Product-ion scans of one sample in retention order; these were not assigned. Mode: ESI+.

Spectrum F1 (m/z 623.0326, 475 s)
50-100% at m/z 540.0087,623.0258.
20-50% at m/z 393.9707,455.9887,475.9901,477.9862,558.0164.
5-20% at m/z 269.9297,289.9443,301.1323,329.9591,331.9505,351.9615,353.9649,391.9766,413.9773,415.9745,457.9792,478.9955,540.9751,541.0112,559.0194.

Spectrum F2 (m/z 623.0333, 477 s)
50-100% at m/z 540.0051,623.0267.
20-50% at m/z 393.9716,455.9770,477.9834,558.0170.
5-20% at m/z 184.0744,245.9422,269.9359,287.9483,289.9411,290.9285,301.1404,331.9481,351.9565,413.9918,415.9722,457.9786,475.9361,475.9830,540.9514,541.0118.

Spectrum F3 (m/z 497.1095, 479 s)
50-100% at m/z 184.0743,497.1051.
20-50% at m/z 104.1111.
5-20% at m/z 104.0872,125.0054,158.9610,208.0560,226.9377,301.1376,464.2870,495.3425.
0-5% at m/z 145.0995,157.9686,326.2177,437.1631.

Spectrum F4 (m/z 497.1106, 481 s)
50-100% at m/z 184.0747.
5-20% at m/z 104.1089,185.0839.
0-5% at m/z 136.1163,175.1473,234.0796,303.0268,311.2585,313.2692,345.2928,462.2588,478.3106.

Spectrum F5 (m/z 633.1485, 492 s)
50-100% at m/z 633.1488.
0-5% at m/z 158.9512,167.0459,184.0716,184.8856,223.0626,225.0521,226.9513,264.2664,273.1472,285.0161,286.0101,290.8724,299.0580,301.0605,302.0410,355.0474,356.0764,357.0676,361.0245,543.3285,630.3338.

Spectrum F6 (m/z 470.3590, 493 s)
50-100% at m/z 327.2651,470.3619.
20-50% at m/z 414.2965.
5-20% at m/z 156.1079,166.1639,200.9544,203.1394,219.1778,243.1395,255.1384,257.1795,259.1990,271.2007,273.2161,298.2121,299.2360,311.1979,328.2676,354.2800,396.2913,414.2419.
0-5% at m/z 284.1798.

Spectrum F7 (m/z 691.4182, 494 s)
50-100% at m/z 184.0747.
20-50% at m/z 301.1399,413.2665.
5-20% at m/z 185.0776,302.1420,414.2623.
0-5% at m/z 189.0147,216.9247,226.9496,282.2755,301.0746,415.2622,431.2795.

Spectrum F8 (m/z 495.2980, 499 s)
50-100% at m/z 184.0734,495.2978.
5-20% at m/z 104.1116,124.9990,158.9662,184.8961,305.0228.
0-5% at m/z 336.3527,337.3509.

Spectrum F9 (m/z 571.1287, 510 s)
50-100% at m/z 571.1315.
5-20% at m/z 543.1022,544.0928,545.1049.
0-5% at m/z 135.0077,158.9725,180.1363,184.8845,283.2408,284.2574,284.2918,299.0629,311.2878,312.2392,312.3091,465.2473,542.9828,544.0366,546.0167,546.1013,569.0977,569.3492.

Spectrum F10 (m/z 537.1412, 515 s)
50-100% at m/z 537.1424.
5-20% at m/z 200.9514.
0-5% at m/z 135.0064,200.8761,248.9885,282.2716,285.0205,286.1839,311.2893,343.8365,347.0968,535.2667.

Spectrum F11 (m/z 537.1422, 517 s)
50-100% at m/z 537.1428.
5-20% at m/z 102.0906,148.0031,184.8882,200.9505,256.2744,535.2651.
0-5% at m/z 134.0173,182.0381,186.0188,215.1058,216.9245,347.9888.

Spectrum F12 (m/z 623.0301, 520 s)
50-100% at m/z 539.9938,623.0344.
20-50% at m/z 331.9510,415.9705,455.9900,475.9944,477.9890,541.0057,558.0211.
5-20% at m/z 125.9976,184.8886,216.9257,226.9559,291.9502,301.1393,332.9295,351.9562,393.9238,393.9698,413.9615,455.9371,539.9362.

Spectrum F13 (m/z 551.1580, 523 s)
50-100% at m/z 551.1553.
5-20% at m/z 135.0043,158.9608,162.1380,167.0603,184.8815,216.9227,228.1562,244.2750,262.2522,360.0406,535.1144.

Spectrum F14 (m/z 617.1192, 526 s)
50-100% at m/z 617.1193.
0-5% at m/z 119.0904,178.1491,216.9220,218.9232,223.0609,224.0680,225.0464,226.0505,227.0352,279.2298,298.0897,299.0617,300.0441,300.0693,301.0604,303.0583,355.0689,356.0692,357.0633,359.0630,540.0327.

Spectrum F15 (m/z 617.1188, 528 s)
50-100% at m/z 617.1189.
0-5% at m/z 216.9249,223.0640,225.0429,225.0769,226.0492,226.9362,227.0400,284.0352,285.0286,287.0090,299.0612,300.0299,300.0646,301.0576,302.0631,303.0529,355.0728,356.0665,357.0646,358.0521,358.0953.

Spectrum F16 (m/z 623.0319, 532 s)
50-100% at m/z 540.0085,623.0305.
20-50% at m/z 216.9228,226.9568,393.9655,413.9628,415.9658,455.9925,475.9958,477.9908,558.0131.
5-20% at m/z 158.9637,167.9997,200.9544,204.9695,331.9409,351.9572,411.9811,415.9366,457.9879,520.0057,541.0057.

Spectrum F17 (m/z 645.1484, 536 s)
50-100% at m/z 645.1472.
5-20% at m/z 617.1250,618.0820,618.1229,619.1110.
0-5% at m/z 135.0068,158.9751,184.8901,208.9772,216.8973,216.9170,226.9500,234.9122,237.2170,242.8337,244.9750,268.9556,356.0639,358.0120,358.0636,530.8549,620.1212.

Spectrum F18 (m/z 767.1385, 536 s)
50-100% at m/z 767.1365.
20-50% at m/z 184.0750,226.9441.
5-20% at m/z 158.9662,200.9553,461.2556,709.5198,765.1670.
0-5% at m/z 134.9891,146.9719,158.9279,164.9916,177.1571,185.0863,216.9324,218.9247,354.8868,402.8252,462.2578,624.5139,705.4488,765.5273.

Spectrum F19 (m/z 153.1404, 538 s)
50-100% at m/z 153.1405.
5-20% at m/z 96.0815,98.0906,111.1005,125.1091,137.1029.

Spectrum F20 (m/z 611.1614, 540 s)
50-100% at m/z 611.1605.
5-20% at m/z 200.9526.
0-5% at m/z 135.0045,158.9672,226.9456,270.9725,283.2639,299.0645,544.2669.

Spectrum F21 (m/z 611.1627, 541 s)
50-100% at m/z 611.1626.
0-5% at m/z 135.0041,167.0544,200.9522,225.0464,226.9454,283.2567,301.1502,609.2037.

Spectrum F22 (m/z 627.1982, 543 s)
50-100% at m/z 627.1973.
5-20% at m/z 135.0070,216.9265,226.9506,301.1378,558.4832,559.4769.
0-5% at m/z 158.9415,158.9602,176.0653,216.8863,218.9232,302.1405,349.0615,420.2708,421.2305,541.0344,560.4872,624.0218,624.0643,624.1561,625.1476.

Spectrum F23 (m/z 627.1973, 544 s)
50-100% at m/z 627.1953.
20-50% at m/z 158.9664,226.9557,558.4794.
5-20% at m/z 135.0019,200.9481,216.9247,218.9219,301.1422,559.4658,559.4868,624.1416,625.1118,625.1600.
0-5% at m/z 184.9617,245.0819,350.0651,421.2313,558.3705,624.0424,624.1823,625.3657.

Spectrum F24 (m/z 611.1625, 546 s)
50-100% at m/z 200.9524,611.1615.
20-50% at m/z 283.2580,609.1444.
5-20% at m/z 135.0046,158.9594,184.8908,216.9220,226.9482,270.9508,270.9832,299.0566,336.9370,544.2818.
0-5% at m/z 475.1934,609.5342.

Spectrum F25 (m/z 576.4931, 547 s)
50-100% at m/z 576.4954.
5-20% at m/z 135.0052,161.1250,184.8920,185.8932,226.9464,268.2978,301.1158,301.1429,302.1549,310.2540,311.3082,558.4818,573.4800.

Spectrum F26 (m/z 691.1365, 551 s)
50-100% at m/z 691.1373.
0-5% at m/z 158.9594,184.0741,200.9566,216.9228,223.0663,224.0631,225.0338,226.0428,226.9484,227.0220,281.0486,299.0613,300.0615,301.0575,302.0636,352.9031,355.0718,356.0705,357.0679,359.0294,361.0334.

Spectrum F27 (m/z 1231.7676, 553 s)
50-100% at m/z 1157.6936,1158.7069,1231.7617.
20-50% at m/z 1118.6521,1156.6782,1159.6924,1198.7574,1199.7734.
5-20% at m/z 226.9522,259.1758,937.5303,1118.5913,1119.6436,1119.6848,1120.6060,1157.5037,1158.5886,1159.6346,1160.6957,1200.7352,1214.7820,1229.7803.

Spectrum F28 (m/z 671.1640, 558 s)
50-100% at m/z 671.1624.
5-20% at m/z 629.3658.
0-5% at m/z 135.0062,200.9496,216.9039,216.9245,223.0338,223.0570,224.0622,226.9473,227.0552,270.9779,283.2445,283.2697,312.2982,313.2587,630.3786,631.1358,668.3613,669.1581,669.2042,669.6392.

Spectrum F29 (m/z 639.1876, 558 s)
50-100% at m/z 639.1912.
20-50% at m/z 637.1721.
5-20% at m/z 226.9531,301.1433,311.2924.
0-5% at m/z 101.0681,174.9546,176.0449,201.1012,283.2711,285.0000,361.2556,373.8683,399.2170,579.5028,599.1365,636.9933,637.0265,637.3214.

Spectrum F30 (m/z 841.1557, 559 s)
50-100% at m/z 841.1524.
5-20% at m/z 146.9824,200.9518,226.9510,362.9218.
0-5% at m/z 135.0063,158.9612,181.0476,184.0775,216.9188,270.9758,299.0557,299.1008,418.9997,430.9112,437.1806,666.5007,776.5161,779.6194,780.5030,782.5802,839.1835.

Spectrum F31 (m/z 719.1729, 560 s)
50-100% at m/z 719.1691.
5-20% at m/z 361.0268,498.2556,691.1348,692.1137.
0-5% at m/z 135.0084,158.9702,174.9551,184.0798,216.9111,244.9400,244.9803,310.9366,315.0001,441.2080,497.2343,497.2857,692.1517,693.1285,694.1219,716.2183,717.1635.

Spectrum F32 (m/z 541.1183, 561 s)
50-100% at m/z 541.1180.
0-5% at m/z 135.0039,167.0523,200.9547,264.2708,299.0645,300.0603,301.0566,302.0592.

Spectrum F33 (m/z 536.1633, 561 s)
50-100% at m/z 299.0611.
20-50% at m/z 167.0580,300.0591,344.9760.
5-20% at m/z 149.0458,168.0586,223.0650,225.0408,239.0918,264.2665,281.0493,283.0326,301.0591,345.9753,359.0282,415.0377.
0-5% at m/z 147.0689,282.0521,326.9669,360.0230,416.0339,417.0369.

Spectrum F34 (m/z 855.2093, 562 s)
50-100% at m/z 855.2084.
0-5% at m/z 135.0073,167.0598,184.0733,200.9508,223.0679,226.9568,285.0157,299.0556,300.0630,301.0582,303.0177,355.0646,356.0738,357.0640,358.0597,359.0237,360.0308,361.0212,371.1064,373.0912,431.0849.

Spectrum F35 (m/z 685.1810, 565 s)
50-100% at m/z 685.1800.
20-50% at m/z 560.5046.
5-20% at m/z 561.5015.
0-5% at m/z 169.0597,200.9613,218.9111,223.0502,223.0711,225.0493,225.0776,226.9492,239.0930,275.0891,286.0186,299.0471,301.0670,355.0555,357.0750,413.3211,562.4971,683.1763,683.2334.

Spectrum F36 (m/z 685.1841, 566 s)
50-100% at m/z 560.5038,685.1844.
20-50% at m/z 561.5084.
5-20% at m/z 216.9180,225.0504,226.9491,301.0569,562.4898.
0-5% at m/z 154.0379,184.0768,218.9192,223.0710,224.0536,300.0556,357.0535,416.2821,421.2232,560.3740,682.2212,683.1787,683.2233,683.4440.

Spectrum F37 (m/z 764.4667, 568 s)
50-100% at m/z 158.9650,226.9512.
20-50% at m/z 184.0736,560.4847.
5-20% at m/z 146.9832,200.9524,216.9239,270.9832,354.8902,362.9128,420.8945,437.1833,461.2408,560.3951,561.4048,561.4857,561.5168,623.4913.
0-5% at m/z 132.0931,156.9806,625.4703,761.5714.

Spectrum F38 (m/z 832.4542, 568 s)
50-100% at m/z 226.9515.
20-50% at m/z 158.9671.
5-20% at m/z 184.0753,216.9241,560.5012,561.5101.
0-5% at m/z 160.0387,160.9559,185.9972,200.9473,226.8697,227.9544,263.0141,270.9811,292.0152,294.9420,362.9318,420.8651,420.8990,566.8608,587.5336,775.5458.

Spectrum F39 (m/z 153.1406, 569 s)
50-100% at m/z 153.1404.
5-20% at m/z 96.0862,97.0926,125.1006.
0-5% at m/z 121.0993,123.0909.

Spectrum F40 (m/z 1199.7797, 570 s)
50-100% at m/z 1199.7823.
5-20% at m/z 1197.7798.
0-5% at m/z 284.9077,563.2358,586.9529,677.2852,725.5300,787.3338,921.5616,922.5820,1197.7388.

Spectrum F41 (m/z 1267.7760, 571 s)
50-100% at m/z 1199.7769,1200.7876.
20-50% at m/z 1201.7107,1201.7931.
5-20% at m/z 176.0704,226.9463,362.9196,430.9310,725.5302,1198.7886,1199.5242,1199.6833,1200.6193,1201.6028,1202.7302,1202.8090.

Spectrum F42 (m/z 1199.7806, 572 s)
50-100% at m/z 1199.7820.
5-20% at m/z 226.9502,1197.7651.
0-5% at m/z 260.1772,352.8734,393.1318,420.8920,566.6586,614.7863,616.8187,726.5139,726.5588,734.6255,787.3377,787.8434,1197.8368.

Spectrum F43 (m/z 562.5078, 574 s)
50-100% at m/z 562.5121.
20-50% at m/z 262.2543,560.4924.
5-20% at m/z 135.0064,158.9663,219.2221,221.1165,223.9149,226.9487,264.2568,265.2682,275.9276,310.3131,379.2086,519.3474,560.3576,560.3915.

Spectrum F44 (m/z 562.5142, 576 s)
50-100% at m/z 562.5121.
20-50% at m/z 560.4639.
5-20% at m/z 121.1044,165.1701,176.0648,226.9511,262.2596,559.1550,560.5096.
0-5% at m/z 250.2551.

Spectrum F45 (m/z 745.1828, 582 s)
50-100% at m/z 745.1888.
20-50% at m/z 200.9515,226.9516.
5-20% at m/z 135.0027,184.0726,216.9283,270.9765,336.9265,421.2114,743.1843.
0-5% at m/z 146.9495,150.9303,152.1136,158.9696,299.0669,357.0623,406.8748,575.4515,613.4673,743.2814,743.5823,743.6475.

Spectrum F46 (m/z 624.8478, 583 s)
50-100% at m/z 622.0287.
20-50% at m/z 158.9650,216.9219,226.9520.
5-20% at m/z 200.9464,218.9201,301.1349,311.9332,393.9512,413.9800,477.9819,539.9460,540.0092,541.0239,558.0223,621.8726,623.0285.
0-5% at m/z 182.9613,299.1972,353.9420,421.2397,478.9925.

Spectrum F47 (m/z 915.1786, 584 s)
50-100% at m/z 226.9506,915.1846.
20-50% at m/z 158.9643,200.9510.
5-20% at m/z 135.0046,176.0621,216.9179,227.9577,228.9588,243.9444,249.9977,270.9691,299.0591,302.9309,327.2299,336.9239,434.8672,440.9739,508.7451,597.4922,725.5833,913.6302.

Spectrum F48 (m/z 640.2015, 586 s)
50-100% at m/z 640.1970.
20-50% at m/z 283.2626,311.2944.
5-20% at m/z 200.9571,226.9490,301.1341,543.0983,574.5174.
0-5% at m/z 162.9545,184.8941,202.9576,216.9191,233.0542,244.9697,283.2213,284.2836,300.0758,301.0530,311.0070,368.7886,421.2571,544.1011.

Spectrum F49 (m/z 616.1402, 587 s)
50-100% at m/z 616.1405.
5-20% at m/z 357.0670,358.0688.
0-5% at m/z 167.0576,168.0573,169.0537,239.0923,240.0989,241.0941,285.0093,286.0098,287.0078,288.0095,299.0605,300.0637,301.0560,302.0572,355.0671,356.0678,359.0640,420.9947,421.9915.

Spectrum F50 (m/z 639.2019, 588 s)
50-100% at m/z 639.1935.
20-50% at m/z 283.2640.
5-20% at m/z 162.0520,200.9563,216.9223,226.9355,283.2386,311.2965,312.2916.
0-5% at m/z 119.0838,156.9496,158.9667,162.0212,174.9203,217.1089,230.9850,244.9792,301.1342,302.0585,437.2014,543.0624,637.1043.

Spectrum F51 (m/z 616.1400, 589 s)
50-100% at m/z 616.1400.
5-20% at m/z 357.0661,358.0663.
0-5% at m/z 167.0560,169.0547,239.0942,240.0955,241.0942,242.0918,285.0096,286.0105,287.0087,288.0058,299.0634,300.0589,301.0602,302.0601,355.0698,356.0730,359.0646,420.9877,421.9942.

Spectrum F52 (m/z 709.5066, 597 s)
50-100% at m/z 641.5085.
20-50% at m/z 551.3297,642.5139.
5-20% at m/z 184.0744,200.9481,216.9215,327.2291,495.1724,495.2210,495.2673,496.2656,552.3422,607.3847,608.3621,608.3990,642.3989,643.5045,663.4665,665.4572,707.1708.
0-5% at m/z 336.9262,707.2386.

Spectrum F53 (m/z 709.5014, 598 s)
50-100% at m/z 641.5161,642.5126.
20-50% at m/z 495.2587,641.4283.
5-20% at m/z 175.0389,200.9485,216.9252,226.9553,244.9809,327.2243,439.1974,551.3137,552.3320,552.3621,607.3912,608.3975,643.4525,643.5352,644.5262,663.4476,706.1569,707.1597.

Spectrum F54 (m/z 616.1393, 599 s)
50-100% at m/z 616.1464.
20-50% at m/z 356.0708,358.0693.
5-20% at m/z 167.0586,168.0472,169.0551,216.9152,226.9511,241.0838,242.0944,285.0030,286.0085,299.0493,300.0606,301.0551,303.0666,357.0623,357.0768,359.0559,360.0714,421.9939,614.5519.

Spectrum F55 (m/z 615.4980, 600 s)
50-100% at m/z 167.0571,216.9218,239.0945,241.0959,299.0605,356.0641,357.0724,615.4927.
20-50% at m/z 135.0070,158.9634,168.0661,218.9162,226.9506,285.0123,286.0099,287.0099,301.0476,302.0609,355.0755,358.0503,417.0341,421.9971.

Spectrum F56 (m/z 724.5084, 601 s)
50-100% at m/z 685.4340.
20-50% at m/z 686.4399.
5-20% at m/z 542.4930,588.5374.
0-5% at m/z 135.0054,146.9800,158.9634,200.9507,216.9184,226.9516,244.9846,270.9821,543.4880,589.4705,589.5280,590.5192,666.4757,667.4878,685.2762,686.1992,687.4476,721.4810.

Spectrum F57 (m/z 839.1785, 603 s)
50-100% at m/z 226.9519,839.1776.
5-20% at m/z 158.9630,216.9175,225.0494,294.9401,299.0643,355.0621,356.0712,362.9178,430.9077.
0-5% at m/z 200.9516,227.9576,260.9464,270.9901,284.9969,352.8956,357.0680,361.0208,431.0717,431.9185,837.1996.

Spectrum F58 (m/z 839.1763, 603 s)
50-100% at m/z 226.9513,839.1803.
5-20% at m/z 158.9663,223.0641,294.9391,299.0562,300.0620,355.0638,362.9148,430.9109.
0-5% at m/z 167.0483,216.9223,224.0709,226.8896,227.9551,243.9424,356.0721,357.0661,359.0316,371.1092,373.2345,430.0900.

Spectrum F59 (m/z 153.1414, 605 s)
50-100% at m/z 153.1418.
5-20% at m/z 96.0886,111.0967,125.1101,126.1068.
0-5% at m/z 138.1072.

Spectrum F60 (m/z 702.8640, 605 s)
50-100% at m/z 184.0737,226.9508.
20-50% at m/z 158.9666.
5-20% at m/z 294.9370.
0-5% at m/z 104.1170,125.0036,135.0104,159.9708,162.0584,185.0788,200.9597,216.9276,227.9558,362.9173,400.9636,430.9151,699.2313.

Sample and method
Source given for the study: animalia
Mass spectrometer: maXis
Preparation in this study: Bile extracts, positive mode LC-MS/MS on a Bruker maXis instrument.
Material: bile
Method: positive mode LC-MS/MS, maXis
Study: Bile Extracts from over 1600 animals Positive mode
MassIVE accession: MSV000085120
